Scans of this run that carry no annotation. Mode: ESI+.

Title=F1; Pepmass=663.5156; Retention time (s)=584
Peak m/z	Height %
158.960	8
200.951	16
226.948	17
301.210	13
327.220	6
337.095	8
660.542	6
661.451	6
661.534	9
663.519	100

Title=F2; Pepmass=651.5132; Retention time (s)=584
Peak m/z	Height %
158.965	9
226.952	11
252.268	6
264.268	43
265.276	8
369.262	13
648.495	7
648.530	7
649.560	7
651.518	100

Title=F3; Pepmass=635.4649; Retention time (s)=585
Peak m/z	Height %
158.964	24
225.108	24
226.950	50
264.268	10
283.259	5
355.224	6
433.340	9
633.475	7
633.514	11
635.464	100

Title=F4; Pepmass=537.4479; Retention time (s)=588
Peak m/z	Height %
200.954	16
253.174	13
255.182	4
264.241	4
264.269	14
281.273	5
282.278	13
283.284	8
284.332	5
537.448	100

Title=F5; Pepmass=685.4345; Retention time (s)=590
Peak m/z	Height %
683.537	2
685.434	100

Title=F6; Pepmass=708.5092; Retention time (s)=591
Peak m/z	Height %
439.200	32
495.262	100
496.269	29
551.323	99
552.328	39
607.387	60
608.405	27
663.453	49
705.559	77
706.565	76

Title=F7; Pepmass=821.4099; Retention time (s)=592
Peak m/z	Height %
216.924	2
226.939	2
226.955	3
283.284	3
638.602	4
685.436	100
686.275	2
686.440	46
687.444	12
819.624	3

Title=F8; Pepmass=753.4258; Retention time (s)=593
Peak m/z	Height %
158.967	4
685.281	4
685.430	100
686.310	6
686.440	54
687.425	16
749.590	7
750.562	5
750.600	7
751.604	5

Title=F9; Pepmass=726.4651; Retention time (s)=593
Peak m/z	Height %
685.435	100
686.438	44
687.442	10

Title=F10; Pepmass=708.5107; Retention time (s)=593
Peak m/z	Height %
439.201	34
495.265	81
496.261	28
551.329	88
552.330	54
607.385	53
608.387	34
663.457	35
705.564	100
706.584	80

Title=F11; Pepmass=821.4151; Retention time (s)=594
Peak m/z	Height %
267.215	4
588.506	4
685.437	100
686.340	6
686.393	15
686.438	46
687.384	5
687.447	13
722.251	8
819.615	9

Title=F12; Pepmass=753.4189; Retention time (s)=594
Peak m/z	Height %
216.920	7
226.950	7
685.278	12
685.435	100
686.448	31
687.434	11
749.572	6
749.610	8
750.598	11
751.572	7

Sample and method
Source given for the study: animalia
Instrument: maXis
Preparation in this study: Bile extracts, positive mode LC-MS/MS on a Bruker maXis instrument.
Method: positive mode LC-MS/MS, maXis
Material: bile
Study: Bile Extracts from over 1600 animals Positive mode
